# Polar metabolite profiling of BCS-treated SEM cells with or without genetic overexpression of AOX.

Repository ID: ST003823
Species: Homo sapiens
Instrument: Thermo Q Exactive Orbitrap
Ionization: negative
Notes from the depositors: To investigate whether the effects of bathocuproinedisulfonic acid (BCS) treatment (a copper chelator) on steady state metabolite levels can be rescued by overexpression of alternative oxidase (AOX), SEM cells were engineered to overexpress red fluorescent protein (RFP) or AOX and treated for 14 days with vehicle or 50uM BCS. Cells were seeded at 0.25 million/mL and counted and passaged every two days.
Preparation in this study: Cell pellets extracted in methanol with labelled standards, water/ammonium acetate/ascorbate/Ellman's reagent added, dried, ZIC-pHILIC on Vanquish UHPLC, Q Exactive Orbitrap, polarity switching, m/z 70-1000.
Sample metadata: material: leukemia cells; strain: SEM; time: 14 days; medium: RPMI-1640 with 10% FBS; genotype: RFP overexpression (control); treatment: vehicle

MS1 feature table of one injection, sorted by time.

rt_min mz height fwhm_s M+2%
18.09 878.215 3.5e5 18 -
18.09 99.006 3.5e5 26 -
18.09 620.815 2.7e5 15 -
18.09 134.973 2.6e5 31 -
18.09 803.073 2.2e5 10 -
18.09 866.726 1.9e5 9 -
18.09 377.910 1.8e5 22 -
18.09 242.947 1.7e5 16 -
18.09 311.939 1.5e5 22 -
18.09 226.018 1.1e5 19 -
18.09 135.945 1.1e5 25 -
18.09 335.060 1.0e5 28 -
18.09 200.957 1.0e5 27 -
18.09 363.887 9.8e4 18 -
18.09 145.051 8.9e4 7 -
18.09 253.927 8.8e4 26 -
18.09 185.155 8.7e4 7 -
18.11 368.884 7.4e5 23 -
18.12 526.828 8.5e5 20 -
18.12 228.944 4.0e5 10 -
18.12 162.967 3.8e5 13 -
18.12 162.953 3.7e5 18 -
18.12 388.887 2.6e5 7 -
18.12 168.962 2.0e5 31 -
18.12 860.721 1.6e5 6 -
18.12 116.962 1.4e5 10 -
18.12 138.999 1.3e5 16 -
18.12 375.923 1.3e5 20 -
18.12 163.017 1.2e5 7 -
18.12 390.923 1.0e5 9 -
18.12 418.904 9.2e4 6 -
18.12 294.768 9.2e4 14 -
18.12 314.918 8.7e4 4 -
18.12 291.896 6.0e4 6 -
18.14 123.971 3.9e5 35 -
18.14 295.405 2.9e5 25 -
18.14 270.929 2.8e5 22 -
18.14 167.961 2.5e5 34 -
18.14 454.352 2.1e5 16 -
18.14 122.963 1.9e5 9 -
